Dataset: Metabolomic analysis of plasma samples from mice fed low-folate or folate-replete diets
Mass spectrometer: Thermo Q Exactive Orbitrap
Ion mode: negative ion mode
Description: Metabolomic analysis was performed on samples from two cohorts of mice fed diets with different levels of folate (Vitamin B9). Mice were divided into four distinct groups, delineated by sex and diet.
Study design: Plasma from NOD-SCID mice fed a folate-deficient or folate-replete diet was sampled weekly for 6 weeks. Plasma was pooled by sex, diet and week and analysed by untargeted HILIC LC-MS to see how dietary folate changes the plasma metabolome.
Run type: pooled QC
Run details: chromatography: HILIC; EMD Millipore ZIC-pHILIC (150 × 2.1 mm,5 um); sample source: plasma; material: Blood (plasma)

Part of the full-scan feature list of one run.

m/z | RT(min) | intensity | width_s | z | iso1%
816.535 | 8.71 | 5.2e4 | 9 | - | -
342.131 | 8.71 | 5.1e4 | 7 | - | -
290.089 | 8.73 | 1.7e5 | 9 | - | -
406.903 | 8.73 | 1.4e5 | 9 | - | -
285.115 | 8.73 | 1.4e5 | 7 | - | -
304.016 | 8.73 | 1.1e5 | 22 | - | -
306.077 | 8.73 | 9.7e4 | 12 | - | -
108.902 | 8.73 | 9.7e4 | 17 | - | -
110.899 | 8.73 | 8.7e4 | 16 | - | -
148.864 | 8.73 | 7.8e4 | 13 | - | -
197.958 | 8.73 | 7.2e4 | 11 | - | -
164.840 | 8.73 | 6.6e4 | 12 | - | -
284.125 | 8.73 | 6.1e4 | 7 | - | -
346.880 | 8.73 | 5.7e4 | 8 | - | -
102.020 | 8.73 | 5.6e4 | 12 | - | -
794.550 | 8.73 | 5.2e4 | 17 | - | -
326.065 | 8.73 | 4.1e4 | 7 | - | -
395.988 | 8.73 | 3.8e4 | 8 | - | -
506.060 | 8.75 | 2.6e5 | 9 | - | -
160.062 | 8.75 | 2.6e5 | 9 | - | -
142.051 | 8.75 | 9.3e4 | 12 | - | -
370.988 | 8.75 | 7.9e4 | 6 | - | -
363.972 | 8.75 | 7.2e4 | 17 | - | -
995.240 | 8.75 | 6.6e4 | 9 | - | -
110.926 | 8.75 | 6.0e4 | 16 | - | -
421.931 | 8.75 | 6.0e4 | 10 | - | -
130.051 | 8.77 | 3.1e5 | 9 | - | -
403.083 | 8.77 | 2.6e5 | 9 | - | -
117.019 | 8.77 | 2.3e5 | 14 | - | -
233.044 | 8.77 | 1.6e5 | 8 | - | -
88.004 | 8.77 | 1.2e5 | 12 | - | -
268.801 | 8.77 | 1.2e5 | 15 | - | -
157.051 | 8.77 | 1.0e5 | 19 | - | -
206.104 | 8.77 | 9.6e4 | 8 | - | -
306.013 | 8.77 | 9.6e4 | 20 | - | -
105.019 | 8.77 | 8.6e4 | 12 | - | -
202.073 | 8.77 | 5.3e4 | 7 | - | -
173.082 | 8.77 | 4.6e4 | 10 | - | -
106.041 | 8.77 | 3.9e4 | 10 | - | -
217.019 | 8.79 | 3.6e5 | 10 | - | -
